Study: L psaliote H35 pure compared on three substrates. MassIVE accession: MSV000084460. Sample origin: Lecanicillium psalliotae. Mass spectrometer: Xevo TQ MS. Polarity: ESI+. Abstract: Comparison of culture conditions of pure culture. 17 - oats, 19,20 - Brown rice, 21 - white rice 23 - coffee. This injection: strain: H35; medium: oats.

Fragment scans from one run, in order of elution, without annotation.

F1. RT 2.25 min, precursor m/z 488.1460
229.0671 100
258.0560 30
315.0180 36
316.0444 36
316.0899 31
335.0256 34
342.9749 32
356.1501 35
361.9738 45
366.9736 33
369.0953 31
387.8965 34
408.0673 34
443.0629 45
453.1589 35
470.0627 32
470.1677 35
488.1441 35

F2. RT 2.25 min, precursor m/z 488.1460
131.1158 76
152.0568 69
229.0551 62
229.0665 57
315.0433 100
322.0332 53
344.0951 62
365.1065 56
378.9941 57
404.0299 65
428.1027 67
429.9953 61
446.0128 83
452.1487 54
460.0292 96
470.1541 83
470.1707 83
471.1041 53

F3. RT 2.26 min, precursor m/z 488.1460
193.0557 40
229.0626 55
276.0198 84
287.6962 38
293.0419 36
340.0563 42
356.1356 100
358.1351 56
370.1261 39
374.9447 46
392.1829 42
413.8030 54
418.0029 51
427.0638 44
442.1081 41
446.0810 40
450.0818 42
471.1519 39

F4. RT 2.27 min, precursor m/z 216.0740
77.0381 8
135.9707 12
141.0082 30
142.0103 7
149.0039 8
159.0211 13
171.0548 6
176.0458 14
178.0001 10
178.0468 14
178.0616 7
179.0174 8
187.0936 7
188.0637 16
192.0852 7
200.0363 8
201.0443 100
201.1052 6

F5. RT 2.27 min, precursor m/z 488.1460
196.7876 43
242.0460 53
263.1091 49
286.0904 47
297.9528 48
312.0293 100
338.0426 52
341.2122 43
356.1343 59
385.0417 42
400.1541 47
401.9772 43
406.0667 56
408.0557 100
410.0710 48
457.1889 51
472.1279 57
488.1432 60

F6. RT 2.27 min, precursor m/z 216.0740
123.0572 10
136.0591 17
141.0029 20
141.0118 82
141.0642 15
153.0793 15
157.9271 12
159.0199 21
176.9642 28
176.9935 16
187.0265 18
187.0927 10
188.0701 12
192.0670 19
201.0448 100
202.0206 15
202.0726 17
202.1085 25

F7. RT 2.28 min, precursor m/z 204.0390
135.0680 3
162.0775 100
163.0810 8
189.0547 7

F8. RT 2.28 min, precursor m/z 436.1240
108.0500 9
134.0237 8
241.0872 100
242.0867 19
243.0913 9
268.0996 32
339.1335 22
348.1584 7
354.1474 9
355.1276 18
359.1542 9
372.1557 29
377.1682 10
398.9839 8
418.1369 8
419.1304 23
419.1786 24
420.1312 9

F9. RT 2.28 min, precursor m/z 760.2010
162.0808 8
204.0896 9
222.0986 20
232.0433 11
274.0202 8
276.0153 100
277.0194 14
335.0304 14
348.0387 9
377.0423 11
408.0590 89
409.0636 17
425.0608 22
479.0797 11
539.1003 8
569.1330 11
629.1530 24
630.1599 10

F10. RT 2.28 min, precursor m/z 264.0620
120.0803 10
136.0613 12
178.0722 97
179.0740 14
180.9992 10
182.9713 11
204.0872 100
205.0971 10
220.0854 9
222.1010 34
223.0684 12
223.1217 9
232.0993 10
235.0200 10
235.0304 19
246.0996 15
248.0179 15
248.0940 12

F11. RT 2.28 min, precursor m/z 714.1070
162.0774 45
204.0826 12
232.0283 15
276.0167 100
277.0126 13
277.0351 10
408.0516 22
408.0674 13
497.0313 8
524.0574 10
540.0336 8
563.0496 8
565.0469 28
566.0599 20
567.0567 11
582.0502 45
583.0603 41
584.0648 13

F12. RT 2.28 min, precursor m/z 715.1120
162.0769 23
222.0915 20
232.0213 13
232.0382 10
234.0062 12
276.0177 100
277.0182 17
318.0198 12
408.0571 31
410.0606 10
565.0607 10
566.0727 11
582.0523 63
583.0513 25
583.0687 25
584.0686 21
593.0194 10
698.2241 10

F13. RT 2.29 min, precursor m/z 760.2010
195.1173 17
199.9713 17
305.1090 18
317.0035 41
319.0407 21
341.0179 22
347.0745 18
374.9903 21
390.0877 28
413.0802 18
446.9246 18
460.1425 20
474.0611 26
504.4824 24
538.1660 100
581.9915 23
587.1980 45
722.9978 19

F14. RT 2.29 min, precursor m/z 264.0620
120.0810 86
136.0585 29
162.0825 43
166.0429 28
178.0738 28
182.9715 46
188.0576 36
204.0912 81
206.0681 31
220.0638 39
222.0988 27
222.1279 100
223.0208 40
224.1108 43
235.0273 79
248.0227 56
250.0588 27
264.0652 49

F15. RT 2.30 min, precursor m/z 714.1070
169.0964 44
190.0143 52
219.0160 59
267.0231 100
318.0255 51
348.1303 98
351.0955 46
369.9516 59
408.9751 64
419.0637 51
482.0744 58
487.0477 52
496.1007 48
517.0753 77
522.2504 48
525.0020 57
538.1776 47
608.3868 50

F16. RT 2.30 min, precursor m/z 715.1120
228.1309 37
276.0091 64
290.9971 61
340.0426 44
345.0361 50
354.0404 42
359.1051 37
421.0556 43
423.1565 40
453.0157 58
500.9348 41
503.0018 56
524.0215 67
529.1830 52
581.4736 40
652.1033 100
675.1347 71
697.2419 39

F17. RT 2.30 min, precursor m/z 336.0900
136.0773 5
150.0751 8
150.0834 5
151.0776 6
162.0769 17
180.0851 6
204.0865 8
209.9592 5
222.0986 100
223.0931 9
250.0966 9
252.0421 7
275.9586 11
276.9645 16
296.0273 18
297.0295 16
317.1326 6
320.1431 5

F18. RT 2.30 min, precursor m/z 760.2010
109.0251 12
246.0912 12
384.0991 16
396.0249 30
401.0698 12
424.4795 12
440.1696 13
448.0951 14
457.0712 13
474.0466 12
494.1794 13
516.1444 12
520.5519 14
523.2080 21
538.1744 100
539.1820 36
611.0788 12
672.0981 14

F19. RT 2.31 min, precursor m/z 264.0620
136.0605 98
162.0776 65
180.9925 36
182.0186 35
182.0477 42
188.0570 51
204.0878 51
206.0690 100
220.0624 42
220.0952 70
222.1346 54
223.0222 62
224.1095 97
232.0265 43
235.0244 68
247.0876 37
248.0851 68
248.1250 41

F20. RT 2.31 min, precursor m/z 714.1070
313.0799 50
320.0135 59
359.0086 52
397.1176 49
409.2831 82
423.9303 66
436.0532 49
479.0100 100
518.0099 54
519.1617 63
520.1715 54
582.0694 58
598.0187 88
615.2120 43
673.0783 63
695.2445 43
696.1258 45
712.2801 54

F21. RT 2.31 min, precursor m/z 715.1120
152.0546 35
174.1046 44
198.0431 36
316.0557 40
334.0585 64
336.0378 44
350.0265 38
392.1834 43
439.1077 42
490.1741 58
493.1639 38
515.0264 48
523.2183 38
529.1707 100
530.1869 43
538.1608 44
616.0906 47
700.1068 37

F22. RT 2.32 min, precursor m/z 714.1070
113.0640 52
237.9735 42
240.0263 39
360.1321 41
367.0992 39
411.0271 49
416.0981 51
473.1091 61
498.1077 70
499.3583 52
499.3760 54
508.0715 47
521.0638 42
524.1880 46
529.1580 100
530.1758 44
580.2083 44
629.1379 51

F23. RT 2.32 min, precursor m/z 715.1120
140.0654 38
142.0597 65
238.9931 39
297.9743 39
341.0163 50
343.0951 39
362.0370 50
367.0378 62
417.1288 100
422.1070 42
449.1016 57
480.1139 50
520.1270 54
529.1885 42
530.1803 99
538.1588 80
552.9728 38
683.2479 40

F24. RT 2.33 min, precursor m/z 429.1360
225.0417 10
242.0486 76
243.0504 12
272.1086 11
309.1257 22
351.1347 29
352.1440 12
363.1367 24
368.1409 10
369.1461 98
370.1471 13
393.1493 40
395.1349 13
396.1329 11
397.1434 16
398.1487 100
399.1535 32
411.1568 43

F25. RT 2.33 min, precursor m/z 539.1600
223.0056 7
251.0394 12
252.0419 7
264.0440 13
266.0603 10
279.0517 10
296.0573 13
305.0379 8
307.0463 13
334.0877 8
343.0843 8
346.0839 11
361.0954 100
362.0960 24
378.1008 8
379.1031 7
391.1066 19
443.1331 9

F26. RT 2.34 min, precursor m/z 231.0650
168.0766 4
175.0884 8
184.0673 7
186.0894 7
193.1360 24
194.1361 81
196.0777 6
202.0891 10
202.1402 4
203.0797 4
203.1222 7
212.0100 5
213.0957 8
214.0863 100
215.0788 8
215.0946 16
216.0905 5
224.0364 3

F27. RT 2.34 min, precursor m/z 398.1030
136.0609 15
187.1080 15
242.0459 22
254.0920 11
266.0887 100
272.1110 13
281.0912 10
316.9983 12
337.1220 11
350.1340 13
359.0987 18
360.1192 13
361.0935 60
381.1998 14
382.1075 14
382.2005 14
384.0811 10
384.1074 22

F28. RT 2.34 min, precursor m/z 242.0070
86.0979 54
132.0823 41
144.0836 49
151.0577 60
162.9738 49
164.0845 71
168.0243 42
171.0831 44
175.0909 43
182.0620 54
192.1103 100
195.1072 42
199.0409 74
199.9957 41
201.0782 64
203.0883 54
223.1142 74
226.0757 76

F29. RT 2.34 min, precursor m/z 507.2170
281.0747 35
310.9012 51
314.2125 50
333.1542 72
334.1406 74
377.1754 100
379.1423 55
379.1630 66
380.1660 58
383.1693 35
395.2022 53
397.1541 34
397.1743 45
461.1391 44
477.2254 79
478.2137 43
479.2079 71
491.2074 80

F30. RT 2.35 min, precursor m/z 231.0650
169.1326 3
185.1076 4
186.0867 3
188.0172 5
188.0731 7
190.9944 5
193.1361 12
194.1355 44
196.0712 5
196.0833 3
202.0838 9
202.1414 4
205.0516 5
213.1017 16
214.0861 100
215.0878 23
216.0893 7
216.0997 4

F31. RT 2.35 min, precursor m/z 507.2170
136.0720 58
185.1694 62
216.9955 61
233.1293 74
274.0697 61
331.1570 100
332.1520 89
349.1036 63
362.0764 72
374.2041 94
377.1763 65
378.1803 75
432.0887 61
443.1827 81
461.1493 61
471.1759 75
477.2219 82
489.1904 71

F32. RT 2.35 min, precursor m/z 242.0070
130.0527 34
144.0787 48
157.0726 67
157.0871 29
158.0813 30
171.0891 24
175.0888 52
197.0660 26
198.0977 56
199.0848 45
201.0784 81
203.0836 100
203.9940 28
217.0994 43
219.0905 34
223.1126 36
224.1227 24
226.0765 76

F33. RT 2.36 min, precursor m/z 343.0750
150.0915 8
164.0721 14
166.0739 7
194.0683 7
203.0820 49
204.0881 11
258.0860 11
274.0918 10
275.1101 30
282.0992 20
297.1085 15
300.1097 14
301.0717 8
315.1196 15
325.1033 100
326.1032 19
328.1152 8
329.1459 9

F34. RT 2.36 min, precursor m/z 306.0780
102.0557 9
146.0594 9
188.0712 34
191.0669 5
194.0842 20
201.0785 27
205.0964 5
210.0759 8
219.0893 13
229.0714 26
243.1686 14
246.0985 100
247.0824 16
247.1045 12
264.1118 6
279.0500 6
288.1090 6
289.0919 9

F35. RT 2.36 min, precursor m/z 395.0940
136.0595 3
140.0718 3
162.0778 13
172.0428 4
180.0880 100
181.0891 11
187.1449 9
192.0607 4
194.0652 3
210.0623 4
238.0539 49
239.0535 10
240.0648 5
268.0634 3
274.1061 2
296.0596 6
349.1166 3
377.1211 6

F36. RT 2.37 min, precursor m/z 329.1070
120.0810 100
142.1239 17
169.0580 15
181.0988 12
182.0829 13
204.0647 12
214.0481 12
235.0817 17
242.0498 17
246.9713 13
247.9899 19
269.0675 14
271.0723 19
271.1078 80
291.1100 14
296.0948 12
312.1373 17
314.1155 15

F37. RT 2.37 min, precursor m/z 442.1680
70.0649 25
180.1006 20
226.1604 24
233.1276 23
247.9738 21
260.9861 29
279.1349 74
288.9791 22
304.1320 19
312.1422 31
331.9597 73
332.9583 18
332.9725 35
359.9814 17
360.9557 29
360.9728 31
400.9825 100
401.9911 55

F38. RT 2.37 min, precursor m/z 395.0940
97.0305 3
102.0545 2
162.0769 19
180.0882 100
181.0903 10
187.1058 3
187.1456 2
238.0539 12

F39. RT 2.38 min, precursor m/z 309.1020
85.0282 20
102.0561 38
136.0610 100
180.0896 57
180.9682 89
182.9860 60
195.0886 28
196.0806 22
198.9791 78
210.0742 24
226.9743 60
243.1691 23
269.0889 24
274.1077 25
276.0881 34
278.1046 23
291.1309 26
309.1053 65

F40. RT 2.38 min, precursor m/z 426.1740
74.0253 8
86.0977 14
120.0816 21
136.0612 7
149.0262 7
162.0798 5
166.0528 29
206.0701 4
233.1618 13
249.1231 12
252.0716 100
252.1061 4
253.0744 18
313.1204 43
314.1185 4
339.0284 6
343.1674 9
426.1715 8

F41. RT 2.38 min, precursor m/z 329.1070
70.0660 26
120.0824 22
170.0551 17
188.0692 19
208.1297 18
215.1386 53
241.0988 18
242.0466 23
246.9715 19
271.0793 100
271.1132 48
273.0553 24
285.0822 19
286.1098 22
288.9993 18
291.1137 53
314.1052 36
329.1045 40

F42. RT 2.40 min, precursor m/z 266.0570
120.0813 3
145.0983 3
170.0578 3
180.1052 3
183.1163 3
193.0502 4
211.1110 2
219.1456 2
220.0606 10
222.0763 17
223.0795 3
226.1615 2
229.1212 3
247.1303 3
248.0917 100
249.0424 3
249.0928 20
250.1018 3

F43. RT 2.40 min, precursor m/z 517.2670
86.0546 19
113.0606 100
113.0723 33
114.0562 52
128.0687 41
130.0885 26
131.0785 22
145.0966 76
163.1068 42
225.1268 47
243.1331 82
275.1588 86
276.1635 27
375.1480 18
387.1994 22
388.2076 24
418.1608 45
500.2040 21

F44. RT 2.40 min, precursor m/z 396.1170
86.0974 6
101.0721 5
136.0734 4
142.1259 4
162.0759 10
165.0556 4
180.0886 100
181.0940 6
187.1432 36
194.0832 3
215.1373 4
232.0955 8
238.0514 5
281.0523 4
302.1140 5
308.0647 8
338.0814 13
379.0689 4

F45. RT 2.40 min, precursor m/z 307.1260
102.0549 54
130.0860 8
136.0617 10
158.0810 17
177.0579 18
180.1020 7
182.9856 8
194.0852 100
195.0868 8
198.9786 7
226.9735 10
243.1705 59
244.1762 8
247.0236 8
251.0531 15
276.0851 11
278.1020 66
279.0490 35

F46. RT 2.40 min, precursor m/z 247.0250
144.0443 63
160.0329 6
162.0559 32
163.9831 9
166.0476 7
172.0384 19
190.0495 33
201.0661 100
202.0515 7
202.0730 24
203.0796 8
204.0893 8
206.1055 6
218.0471 11
219.0259 7
230.0801 6
231.0764 9
247.0249 24

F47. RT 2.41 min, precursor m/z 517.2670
113.0659 46
131.0848 34
191.0752 29
235.1068 32
243.1371 36
279.1171 33
374.2002 46
375.1552 29
386.0983 30
403.1313 38
404.1331 41
417.0939 29
418.1613 100
419.1665 57
474.1404 42
498.1427 30
499.2899 33
500.1747 68

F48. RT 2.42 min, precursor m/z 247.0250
144.0436 44
166.9835 12
172.0376 11
190.0513 33
191.0820 10
193.0451 11
201.0658 88
202.0687 12
203.0889 14
205.0066 14
211.0249 17
218.0435 34
218.1022 10
223.0609 14
230.0914 13
231.0741 55
232.0968 15
247.0238 100

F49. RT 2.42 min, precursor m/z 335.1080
121.0648 3
130.0498 3
149.0591 3
151.0757 14
164.0935 100
165.0945 4
167.0719 3
190.0865 2
193.0859 2
205.0904 2
219.1011 5
221.0880 2
237.1149 2
275.1308 2
276.9630 3
293.1322 2
317.1386 6
318.1378 2

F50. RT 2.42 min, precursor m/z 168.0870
90.0562 7
93.0325 11
95.0557 8
96.9592 37
113.9588 8
115.0543 63
116.0531 22
127.9723 8
128.9509 8
130.0697 6
138.0279 7
141.0638 7
142.0644 100
143.0692 9
149.0690 7
150.0508 10
151.0454 8
154.0691 12

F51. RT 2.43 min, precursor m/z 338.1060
164.0927 100
165.0964 8
322.1371 3

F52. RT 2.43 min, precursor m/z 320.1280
96.0443 16
164.1071 36
178.1253 25
196.1319 56
206.1184 42
214.1402 19
224.1281 36
238.1348 22
238.1478 26
242.1392 55
256.1546 30
260.1445 32
274.1639 18
277.1895 17
279.0922 18
284.1481 28
302.1602 100
304.0818 15

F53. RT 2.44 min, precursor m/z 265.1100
120.0806 55
136.0617 50
154.0489 12
166.0860 27
192.0844 12
193.0496 20
204.0855 32
208.0939 39
221.0629 12
222.0787 27
226.0751 12
226.1143 27
248.0490 17
248.0648 12
248.0933 100
249.0833 15
249.0962 14
250.1019 14

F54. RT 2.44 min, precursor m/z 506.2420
159.0768 75
166.0520 77
171.1106 33
191.0301 33
202.1274 30
223.0752 86
242.0454 44
260.0273 30
274.0557 36
279.1376 70
284.0511 32
295.1346 46
302.0738 35
341.1575 30
451.1847 38
487.2052 100
488.2126 52
489.2540 47

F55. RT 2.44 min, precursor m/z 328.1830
70.0654 28
169.1335 4
173.1298 6
182.0508 5
183.1499 18
208.0244 10
208.0329 6
211.1427 6
215.1389 100
216.1437 16
228.0540 5
229.1556 55
230.1534 8
242.0473 6
309.1131 4
311.2000 6
314.1030 27
328.1833 5

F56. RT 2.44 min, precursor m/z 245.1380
84.0457 21
86.0982 71
102.0564 22
159.0801 20
170.1137 41
188.1288 100
199.1077 16
200.0591 22
201.0693 15
202.0719 31
203.0575 14
205.1405 30
206.0718 14
210.9762 13
227.0430 22
229.1193 16
230.1337 13
245.1347 23

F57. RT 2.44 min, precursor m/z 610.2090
188.1274 6
241.0837 11
243.0510 8
262.1233 10
313.0955 7
364.1249 6
414.1698 20
414.1981 7
436.1525 24
437.1542 9
441.1844 7
459.1940 19
478.1732 30
479.1883 13
489.0793 6
546.2198 27
547.2225 9
610.2176 100

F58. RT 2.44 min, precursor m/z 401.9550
145.0930 67
225.0961 71
263.0527 97
264.0749 56
267.0421 53
269.1678 62
315.0442 53
318.9520 57
325.1159 80
358.1234 57
362.0405 71
369.0971 61
370.0347 56
383.0925 52
384.0992 56
386.1299 61
387.1137 70
387.1450 100

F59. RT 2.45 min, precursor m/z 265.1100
136.0630 12
154.0720 19
188.1273 12
198.0780 6
204.0813 6
205.0874 7
206.0757 7
208.0974 34
220.1173 11
222.0746 13
226.1073 37
248.0389 7
248.0611 6
248.0907 100
248.1210 10
249.0832 15
249.1176 8
265.1104 12

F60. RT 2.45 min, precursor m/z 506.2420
86.0947 53
128.1082 36
166.0537 80
170.1198 36
201.1234 37
224.0424 42
242.0454 100
261.1310 34
279.1362 84
284.0627 66
289.1304 35
374.0961 50
425.2357 41
430.0679 37
459.1708 41
465.1558 54
487.2055 71
491.1462 41

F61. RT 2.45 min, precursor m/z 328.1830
70.0656 32
169.1366 10
173.1279 10
182.0483 14
183.1488 19
197.1268 9
208.0283 29
215.1388 25
216.0360 10
229.1552 100
230.1590 27
242.0493 10
265.1157 37
284.1025 8
286.1238 8
302.0895 11
312.0753 17
314.1009 27

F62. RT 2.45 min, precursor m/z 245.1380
84.0418 34
86.0958 100
87.0989 20
102.0560 40
158.0833 20
170.1197 76
174.0074 26
181.9930 21
188.1271 84
189.0969 21
198.1324 28
200.0557 29
202.0833 41
208.0932 20
218.1031 35
220.0581 21
226.1400 21
227.1063 23

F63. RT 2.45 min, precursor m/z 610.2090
163.0883 18
224.0297 23
262.1320 34
263.1333 18
343.0384 20
344.0437 30
361.0492 19
363.0479 31
375.9718 19
435.0659 29
436.1517 100
441.1909 28
459.1963 20
459.2154 19
478.1762 20
514.1564 22
575.1796 36
610.2159 67

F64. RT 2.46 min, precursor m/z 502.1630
100.0229 44
128.1075 39
135.0455 65
170.1192 58
229.0566 61
237.9838 41
243.0828 53
245.1509 49
274.0757 40
284.0517 42
302.0645 43
370.0801 100
370.1541 67
399.1614 56
466.1577 56
484.1648 42
484.1855 56
486.0985 74

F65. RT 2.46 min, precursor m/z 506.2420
99.0660 57
136.0777 51
166.0501 86
180.1013 100
284.0576 73
298.0308 56
313.1217 60
362.0614 56
370.0988 92
376.1237 63
379.1541 57
392.2076 62
416.1235 78
442.1884 51
465.1811 60
477.1551 52
489.2276 58
492.1173 54

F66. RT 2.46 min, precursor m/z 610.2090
113.0608 14
134.0363 23
241.0860 16
258.1116 14
262.1275 25
270.1101 29
319.0382 13
323.9690 14
343.0415 15
433.0737 13
436.1520 100
450.0771 14
460.2029 14
478.1613 13
495.1499 21
514.1691 20
566.2140 13
610.2134 32

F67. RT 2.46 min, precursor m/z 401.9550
86.1000 43
87.0976 30
158.0809 26
188.0693 28
203.9822 68
205.9814 23
231.1140 28
259.0650 22
261.1183 42
261.1292 26
299.0496 21
315.0428 89
323.0420 19
343.0392 80
361.0486 100
384.1160 50
387.1163 30
387.1535 30

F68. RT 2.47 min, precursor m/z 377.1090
155.1175 2
172.0869 3
219.1153 5
243.0874 100
244.0904 15
314.1023 4
359.1346 11
360.1394 3

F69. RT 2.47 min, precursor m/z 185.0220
69.0672 7
83.0870 10
102.0543 41
103.0565 8
118.0603 9
118.0732 5
119.0506 5
143.0590 5
144.0754 8
145.0252 8
146.0611 35
160.0704 5
166.0296 6
167.0602 100
168.0596 17
168.1010 7
170.1147 36
183.0793 6

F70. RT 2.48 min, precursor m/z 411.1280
169.1330 17
177.0843 10
237.1095 100
238.1085 17
247.9750 8
278.1608 10
280.0729 10
280.1019 16
280.1209 9
294.1321 21
331.9601 35
332.9634 56
346.1717 8
351.1485 11
352.1441 12
372.9849 12
373.9969 14
393.1569 20

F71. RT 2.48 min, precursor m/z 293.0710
167.0557 9
219.1071 9
223.0938 10
234.1114 10
246.1088 14
247.0506 26
249.1265 9
251.1904 18
252.0374 9
256.0349 9
264.1203 11
274.0766 16
275.0569 9
276.0862 100
276.1412 11
276.1543 17
278.0964 21
293.0709 10

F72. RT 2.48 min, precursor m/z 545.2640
86.0975 32
113.0596 100
114.0584 20
131.0805 19
199.1787 15
243.1339 22
285.1458 15
296.1016 12
303.1428 20
317.0020 15
397.2076 14
399.1528 20
503.1660 19
504.1523 14
508.3194 13
528.1824 13
529.1692 28
545.2620 23

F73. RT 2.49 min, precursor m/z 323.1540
96.0460 41
164.1066 69
210.1151 20
211.1012 17
232.0989 16
247.0302 25
275.0207 22
278.1255 15
281.0412 15
281.1010 18
281.1506 17
285.1007 100
305.1181 20
305.1547 19
306.0463 23
307.1177 40
307.1638 25
308.1060 40

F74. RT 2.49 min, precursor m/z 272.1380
123.1131 67
123.1211 61
132.0432 94
140.1429 60
155.0744 47
172.0761 44
183.1155 50
186.1167 47
216.0709 47
218.0799 100
227.0753 81
228.1067 41
230.0786 51
243.0761 59
254.0883 41
255.0706 59
256.0709 45
272.1387 48
